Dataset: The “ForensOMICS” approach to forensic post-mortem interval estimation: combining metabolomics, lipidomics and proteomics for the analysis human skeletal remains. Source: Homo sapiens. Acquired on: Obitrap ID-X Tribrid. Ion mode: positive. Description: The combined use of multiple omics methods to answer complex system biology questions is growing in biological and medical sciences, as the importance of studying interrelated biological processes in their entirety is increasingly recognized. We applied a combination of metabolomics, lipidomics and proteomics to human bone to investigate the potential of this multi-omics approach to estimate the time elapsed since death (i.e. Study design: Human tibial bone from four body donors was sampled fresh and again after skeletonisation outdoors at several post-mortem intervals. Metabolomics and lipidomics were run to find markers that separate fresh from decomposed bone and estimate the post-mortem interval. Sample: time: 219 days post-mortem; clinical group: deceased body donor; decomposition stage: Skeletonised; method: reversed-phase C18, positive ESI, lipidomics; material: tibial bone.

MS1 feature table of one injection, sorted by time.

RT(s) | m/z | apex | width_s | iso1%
449 | 925.6646 | 2.5e5 | 4 | -
449 | 924.6500 | 2.4e5 | 6 | -
449 | 701.5624 | 2.4e5 | 17 | -
449 | 848.5951 | 2.4e5 | 6 | -
449 | 752.5194 | 2.4e5 | 10 | -
449 | 642.5168 | 2.3e5 | 18 | -
449 | 707.4937 | 2.3e5 | 16 | -
449 | 727.6252 | 2.3e5 | 11 | -
449 | 542.4267 | 2.1e5 | 12 | -
449 | 564.0738 | 2.0e5 | 11 | -
449 | 441.3314 | 1.9e5 | 22 | -
449 | 612.4694 | 1.9e5 | 8 | -
450 | 848.7213 | 8.3e5 | 6 | 51
450 | 583.4128 | 5.8e5 | 5 | -
450 | 597.7531 | 4.9e5 | 6 | 62
450 | 554.3941 | 4.7e5 | 6 | -
450 | 616.9616 | 4.7e5 | 26 | -
450 | 844.5891 | 4.3e5 | 2 | -
450 | 808.5847 | 3.9e5 | 9 | -
450 | 820.6911 | 3.2e5 | 6 | 64
450 | 497.3899 | 3.0e5 | 5 | -
450 | 504.3693 | 2.8e5 | 7 | 92
450 | 651.4862 | 2.3e5 | 28 | -
450 | 607.4594 | 2.1e5 | 16 | -
450 | 463.3449 | 1.9e5 | 12 | -
450 | 709.4473 | 1.9e5 | 5 | -
450 | 627.1038 | 2.6e5 | 18 | -
450 | 492.8671 | 1.8e5 | 17 | -
452 | 524.7105 | 3.9e5 | 14 | -
453 | 636.4482 | 4.7e5 | 17 | -
453 | 822.7054 | 4.4e5 | 6 | 62
453 | 757.0378 | 2.7e5 | 18 | -
453 | 598.4213 | 2.5e5 | 3 | -
453 | 639.4767 | 2.0e5 | 8 | -
453 | 594.9482 | 3.2e5 | 8 | -
453 | 407.3385 | 2.9e5 | 51 | -
453 | 448.8410 | 2.8e5 | 5 | -
453 | 794.6755 | 2.5e5 | 3 | -
453 | 688.5892 | 2.5e5 | 5 | -
453 | 378.3321 | 2.3e5 | 7 | -
453 | 510.0353 | 2.2e5 | 5 | 102
454 | 757.6237 | 4.5e5 | 6 | 47
454 | 643.5302 | 3.5e5 | 5 | -
454 | 519.7134 | 2.1e5 | 17 | -
454 | 849.6003 | 2.0e5 | 5 | -
454 | 368.3330 | 1.9e5 | 4 | -
454 | 585.4068 | 2.4e5 | 6 | -
454 | 678.5454 | 2.0e5 | 4 | -
455 | 608.5266 | 7.9e5 | 5 | 48
455 | 563.4685 | 5.4e5 | 4 | 35
455 | 967.6663 | 2.4e5 | 9 | -
455 | 909.6249 | 2.3e5 | 8 | -
455 | 666.5456 | 9.4e5 | 6 | 43
455 | 461.4849 | 6.9e5 | 5 | 41
455 | 541.4165 | 3.6e5 | 9 | -
455 | 668.9856 | 3.4e5 | 8 | -
455 | 665.5848 | 3.2e5 | 6 | -
455 | 772.5858 | 2.7e5 | 5 | 58
455 | 580.5465 | 2.0e5 | 6 | -
456 | 866.1002 | 4.5e5 | 23 | -
456 | 684.5638 | 4.2e5 | 7 | -
456 | 666.5880 | 2.3e5 | 4 | -
456 | 552.4849 | 2.1e5 | 20 | -
456 | 705.5163 | 2.0e5 | 5 | -
456 | 656.4564 | 2.0e5 | 21 | -
456 | 695.5125 | 1.8e5 | 18 | -
456 | 641.7791 | 1.8e5 | 15 | 118
457 | 888.1133 | 3.7e5 | 12 | -
457 | 558.4497 | 1.9e5 | 7 | -
458 | 514.3774 | 2.5e5 | 15 | -
458 | 607.5430 | 3.4e5 | 5 | -
458 | 723.6543 | 3.1e5 | 6 | -
458 | 866.6002 | 2.8e5 | 8 | -
458 | 473.3474 | 2.1e5 | 5 | -
459 | 692.5248 | 9.3e5 | 6 | 39
459 | 1103.3406 | 3.8e5 | 4 | 51
459 | 652.6011 | 2.5e5 | 5 | -
459 | 1100.3413 | 7.5e5 | 4 | 96
460 | 713.5596 | 2.3e5 | 6 | -
460 | 924.6430 | 2.1e5 | 18 | -
461 | 868.6194 | 2.7e5 | 4 | -
461 | 848.6344 | 1.9e5 | 9 | -
461 | 758.5719 | 8.2e5 | 6 | 51
461 | 689.5620 | 5.7e5 | 6 | 40
461 | 568.4805 | 2.8e5 | 26 | -
461 | 670.6300 | 2.6e5 | 7 | 56
461 | 682.6149 | 2.5e5 | 21 | 42
461 | 801.0645 | 1.9e5 | 11 | -
462 | 574.4998 | 2.9e5 | 6 | 51
463 | 556.5317 | 3.7e5 | 3 | -
463 | 724.5075 | 2.0e5 | 6 | -
463 | 931.6378 | 1.8e5 | 4 | 77
463 | 565.5682 | 7.6e5 | 5 | 35
463 | 950.6797 | 4.9e5 | 6 | 55
463 | 520.3346 | 2.3e5 | 24 | -
463 | 431.3890 | 2.3e5 | 8 | -
464 | 610.6264 | 2.7e5 | 6 | -
464 | 876.7453 | 2.2e5 | 4 | 57
464 | 820.6033 | 5.9e5 | 10 | 45
464 | 938.6797 | 5.5e5 | 6 | 45
465 | 583.5791 | 6.0e5 | 5 | 28
465 | 728.6026 | 4.8e5 | 3 | -
465 | 1076.0339 | 2.7e5 | 4 | 76
465 | 636.5344 | 2.4e5 | 4 | -
465 | 1098.0165 | 6.0e5 | 4 | 84
465 | 584.5627 | 4.3e5 | 7 | 56
465 | 626.6214 | 2.8e5 | 6 | 50
465 | 582.5581 | 2.6e5 | 6 | -
465 | 640.6197 | 2.1e5 | 8 | -
465 | 727.5283 | 2.0e5 | 4 | -
466 | 602.9455 | 2.4e5 | 8 | -
466 | 680.8084 | 2.1e5 | 13 | -
466 | 976.6952 | 1.9e5 | 4 | -
467 | 733.6242 | 4.5e5 | 7 | -
467 | 549.4542 | 3.1e5 | 5 | 48
467 | 668.6207 | 4.4e5 | 6 | -
467 | 888.6155 | 2.3e5 | 11 | -
467 | 510.0352 | 2.3e5 | 10 | -
468 | 901.5499 | 1.9e5 | 4 | -
468 | 704.5448 | 1.8e5 | 21 | -
468 | 590.5162 | 4.5e5 | 4 | -
468 | 616.4914 | 3.6e5 | 9 | -
468 | 651.7922 | 3.5e5 | 8 | -
468 | 866.6013 | 2.6e5 | 4 | -
468 | 627.1035 | 2.0e5 | 6 | -
468 | 461.3660 | 2.0e5 | 6 | -
468 | 1004.7985 | 1.9e5 | 3 | -
469 | 712.6107 | 1.0e6 | 4 | 48
469 | 408.3702 | 9.0e5 | 108 | -
469 | 800.6187 | 7.3e5 | 5 | 50
469 | 554.4643 | 5.8e5 | 2 | -
469 | 526.5209 | 4.2e5 | 4 | 42
469 | 600.5580 | 3.6e5 | 4 | -
469 | 815.0795 | 3.5e5 | 5 | -
469 | 524.4537 | 3.2e5 | 10 | -
469 | 612.4288 | 2.9e5 | 14 | -
469 | 735.0251 | 2.8e5 | 6 | -
469 | 619.4411 | 2.5e5 | 3 | -
469 | 653.5847 | 2.1e5 | 3 | -
469 | 539.7200 | 2.0e5 | 7 | -
469 | 608.0998 | 2.0e5 | 4 | -
469 | 728.5923 | 4.7e5 | 4 | -
469 | 591.5840 | 4.5e5 | 6 | 43
469 | 829.6812 | 2.8e5 | 4 | -
469 | 636.6421 | 2.6e5 | 5 | -
469 | 761.5858 | 2.3e5 | 4 | -
469 | 932.1397 | 2.2e5 | 4 | -
469 | 578.4952 | 2.1e5 | 6 | -
469 | 731.5721 | 2.0e5 | 5 | -
469 | 651.9871 | 1.9e5 | 8 | -
469 | 989.6813 | 1.8e5 | 6 | -
469 | 881.1191 | 1.8e5 | 22 | -
470 | 546.5262 | 6.9e5 | 6 | -
470 | 586.5191 | 4.8e5 | 5 | -
470 | 617.6362 | 2.4e5 | 4 | -
472 | 679.6003 | 5.3e5 | 6 | 54
472 | 892.2998 | 4.7e5 | 5 | 78
472 | 504.3690 | 3.2e5 | 2 | -
472 | 547.5291 | 2.7e5 | 8 | -
472 | 587.5222 | 2.2e5 | 4 | -
473 | 705.6162 | 6.6e5 | 5 | 52
473 | 764.6419 | 6.0e5 | 6 | 53
473 | 607.5433 | 3.7e5 | 6 | -
473 | 706.5397 | 2.5e5 | 8 | -
473 | 646.4709 | 9.2e5 | 11 | -
473 | 539.0512 | 6.2e5 | 7 | -
473 | 563.7385 | 5.3e5 | 6 | -
473 | 690.5318 | 4.4e5 | 9 | -
473 | 744.5865 | 3.8e5 | 6 | -
473 | 643.5310 | 3.6e5 | 7 | -
473 | 395.3579 | 3.3e5 | 10 | -
473 | 652.6009 | 2.6e5 | 2 | -
473 | 674.5029 | 2.3e5 | 4 | -
473 | 612.5043 | 2.2e5 | 6 | -
473 | 453.3636 | 2.2e5 | 2 | -
473 | 748.5722 | 2.1e5 | 10 | -
473 | 562.5205 | 2.1e5 | 3 | -
473 | 727.5292 | 1.8e5 | 6 | -
474 | 713.8562 | 3.9e5 | 4 | -
475 | 701.4115 | 7.9e5 | 8 | -
475 | 738.5512 | 7.2e5 | 9 | -
475 | 807.6838 | 4.2e5 | 4 | -
475 | 751.5237 | 3.7e5 | 8 | 51
475 | 724.5360 | 3.4e5 | 8 | -
475 | 498.4023 | 2.0e5 | 6 | -
476 | 777.5771 | 4.1e5 | 10 | -
476 | 848.5061 | 3.3e5 | 8 | -
476 | 694.4961 | 2.4e5 | 6 | -
477 | 607.3934 | 7.6e5 | 4 | 39
477 | 750.5233 | 6.7e5 | 8 | -
477 | 747.4081 | 5.1e5 | 4 | 45
477 | 1084.8245 | 4.8e5 | 4 | 96
477 | 753.4249 | 3.6e5 | 6 | -
477 | 648.4315 | 3.2e5 | 4 | -
477 | 779.5862 | 3.0e5 | 9 | -
477 | 706.4972 | 1.0e6 | 6 | -
477 | 721.5089 | 6.5e5 | 9 | -
477 | 712.5246 | 3.8e5 | 5 | -
477 | 702.4150 | 3.0e5 | 8 | -
477 | 634.5409 | 2.1e5 | 5 | -
